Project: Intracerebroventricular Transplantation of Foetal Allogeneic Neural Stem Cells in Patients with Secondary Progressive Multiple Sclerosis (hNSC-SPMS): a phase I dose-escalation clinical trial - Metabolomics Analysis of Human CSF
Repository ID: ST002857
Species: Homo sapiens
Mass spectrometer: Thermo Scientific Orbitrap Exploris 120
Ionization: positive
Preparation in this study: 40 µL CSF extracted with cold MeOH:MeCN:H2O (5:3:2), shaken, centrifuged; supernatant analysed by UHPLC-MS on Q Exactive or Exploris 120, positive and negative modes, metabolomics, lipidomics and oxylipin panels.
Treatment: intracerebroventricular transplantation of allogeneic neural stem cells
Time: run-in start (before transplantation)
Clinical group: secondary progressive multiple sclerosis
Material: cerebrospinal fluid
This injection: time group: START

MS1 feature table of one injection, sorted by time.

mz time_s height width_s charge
917.164 221 2.4e5 4 1
308.026 221 2.3e5 4 -
281.051 221 2.1e5 2 -
382.045 221 1.7e5 4 -
158.096 221 1.4e5 6 -
415.037 221 1.0e5 2 -
301.059 221 8.9e4 2 -
188.092 221 8.3e4 3 -
67.042 221 8.2e4 5 -
523.133 221 5.5e4 3 -
299.062 222 5.8e5 4 -
503.108 222 5.2e5 3 1
766.164 222 2.6e5 3 -
765.159 222 2.2e5 2 -
790.246 222 2.0e5 1 -
217.105 222 1.4e5 5 -
373.081 222 1.3e5 3 -
149.045 222 1.3e5 4 -
751.143 222 1.2e5 2 -
608.877 222 9.2e4 2 -
734.569 222 8.7e4 2 -
225.043 222 8.4e4 3 -
788.555 222 8.2e4 4 -
190.071 222 7.2e4 3 -
268.978 222 6.1e4 4 -
249.059 222 5.8e4 4 -
372.100 222 5.3e5 4 1
535.171 222 2.2e5 4 -
298.082 222 1.5e5 2 -
390.111 222 1.3e5 3 -
88.112 222 1.3e5 4 -
808.169 222 1.0e5 4 -
261.131 222 9.3e4 10 -
75.100 222 6.2e4 6 -
407.066 222 5.9e4 1 -
430.089 222 1.3e5 3 -
709.168 222 6.2e4 2 -
805.243 223 2.5e5 1 -
601.429 223 2.0e5 2 -
791.248 223 9.3e4 1 -
80.050 223 6.5e5 23 -
128.118 223 4.7e5 2 -
101.034 223 9.3e4 2 -
551.165 223 6.1e4 2 -
83.060 224 7.1e5 1 -
103.956 224 3.9e5 3 -
557.403 224 3.0e5 2 1
111.092 224 1.7e5 2 -
153.113 224 1.2e5 2 -
100.112 224 6.7e4 5 -
237.081 224 5.7e4 2 -
174.128 224 1.8e5 5 -
552.448 224 7.8e4 2 -
669.156 224 8.8e5 2 1
745.154 224 1.2e5 2 -
732.225 224 8.7e4 2 1
597.117 224 7.6e4 1 1
114.073 224 6.1e4 3 -
746.154 224 1.0e5 1 1
779.135 224 8.7e4 1 -
513.376 225 3.6e5 2 1
508.421 225 6.2e4 1 -
925.272 225 5.3e4 3 -
933.204 225 5.8e4 3 -
931.203 225 9.0e4 3 -
124.087 225 6.0e5 1 -
113.071 225 6.0e5 1 -
83.060 225 5.1e5 1 -
150.128 225 8.8e4 5 -
845.113 225 6.2e4 1 -
469.350 226 3.0e5 2 1
336.326 226 2.1e5 3 1
932.204 226 8.7e4 4 -
590.267 226 2.4e5 2 1
896.548 226 1.1e5 2 2
291.193 226 7.9e4 2 -
105.043 226 7.0e4 4 -
909.555 226 5.9e4 2 -
951.022 226 5.3e4 2 2
69.045 226 2.3e5 6 -
770.567 226 2.2e5 3 2
820.583 226 1.8e5 2 1
849.041 226 1.1e5 2 -
882.533 226 1.0e5 2 2
541.121 226 7.9e4 3 -
815.577 226 5.5e4 1 -
781.054 227 7.6e5 2 1
876.571 227 6.0e5 2 1
707.170 227 4.4e5 4 1
900.571 227 2.7e5 2 -
918.541 227 1.9e5 2 -
814.546 227 1.4e5 2 2
818.568 227 1.2e5 2 2
917.028 227 1.2e5 2 -
911.676 227 1.0e5 1 -
795.204 227 1.0e5 2 1
809.695 227 9.8e4 1 -
863.057 227 9.5e4 2 -
965.036 227 9.3e4 1 -
383.204 227 9.1e4 4 -
367.246 227 8.8e4 3 -
931.044 227 8.3e4 2 2
943.547 227 8.0e4 1 -
840.561 227 7.9e4 2 -
307.188 227 7.8e4 2 -
822.091 227 7.0e4 2 2
398.341 227 6.2e4 2 -
775.703 227 6.0e4 1 -
830.570 227 6.0e4 2 1
862.049 227 5.5e4 1 -
794.567 227 8.6e5 2 2
216.923 227 4.6e5 1 -
874.555 227 3.8e5 2 1
793.560 227 3.5e5 2 2
808.077 227 3.3e5 2 1
807.069 227 3.0e5 2 -
488.872 227 2.6e5 1 -
135.003 227 2.5e5 3 -
784.078 227 2.5e5 3 -
856.583 227 2.3e5 2 1
556.860 227 1.9e5 1 -
352.898 227 1.8e5 1 -
797.589 227 1.6e5 2 1
828.561 227 1.6e5 2 2
567.892 227 1.5e5 1 1
270.978 227 1.5e5 3 -
218.920 227 1.4e5 1 -
877.682 227 1.3e5 1 -
293.209 227 1.2e5 2 -
624.847 227 1.2e5 1 -
692.835 227 1.2e5 2 -
835.667 227 1.1e5 2 1
944.558 227 1.1e5 2 1
764.557 227 9.5e4 2 -
321.240 227 8.2e4 2 -
365.194 227 7.6e4 2 -
798.569 227 7.4e4 2 -
353.266 227 7.4e4 3 -
842.574 227 6.7e4 2 -
909.050 227 6.4e4 1 -
354.895 227 6.1e4 1 -
770.851 227 7.6e5 1 -
521.118 227 5.4e5 3 1
834.601 227 5.3e5 4 1
608.877 227 5.0e5 2 -
540.890 227 4.8e5 2 -
102.128 227 4.4e5 5 -
906.826 227 4.2e5 1 -
816.589 227 2.6e5 2 -
769.561 227 2.5e5 2 -
676.865 227 1.8e5 1 -
814.573 227 1.4e5 2 -
635.880 227 1.3e5 1 -
411.094 227 1.3e5 4 -
84.081 227 1.2e5 1 -
703.868 227 1.2e5 1 -
693.117 227 1.2e5 2 -
283.263 227 1.1e5 1 -
144.066 227 1.1e5 1 -
535.171 227 1.1e5 1 -
880.827 227 1.0e5 1 -
793.593 227 9.4e4 2 -
611.169 227 7.0e4 2 -
902.585 227 6.9e4 2 -
797.162 227 6.9e5 2 1
794.606 227 4.4e5 5 -
649.125 227 3.2e5 1 1
790.573 227 2.1e5 2 -
800.160 227 1.9e5 2 -
811.669 227 1.6e5 2 -
813.685 227 1.5e5 2 -
818.605 227 1.4e5 2 1
480.157 227 1.3e5 3 -
769.594 227 1.3e5 2 -
788.557 227 1.2e5 2 1
742.575 227 1.1e5 2 -
796.621 227 1.0e5 2 -
785.653 227 9.1e4 2 -
209.946 228 8.9e5 1 -
105.954 228 5.9e5 1 -
168.919 228 4.3e5 2 -
145.979 228 3.2e5 1 -
147.977 228 2.0e5 2 -
206.020 228 6.8e5 1 -
460.780 228 3.5e5 1 -
130.159 228 2.6e5 10 -
505.729 228 8.7e5 1 2
444.764 228 8.6e5 2 2
303.904 228 8.6e5 1 -
73.532 228 8.5e5 1 -
302.916 228 8.3e5 3 -
288.889 228 7.9e5 1 -
858.495 228 7.7e5 2 1
304.903 228 7.2e5 1 -
478.715 228 7.2e5 2 -
433.819 228 7.0e5 1 -
296.038 228 6.8e5 6 2
364.798 228 6.8e5 1 -
291.885 228 6.4e5 1 -
203.022 228 6.4e5 2 -
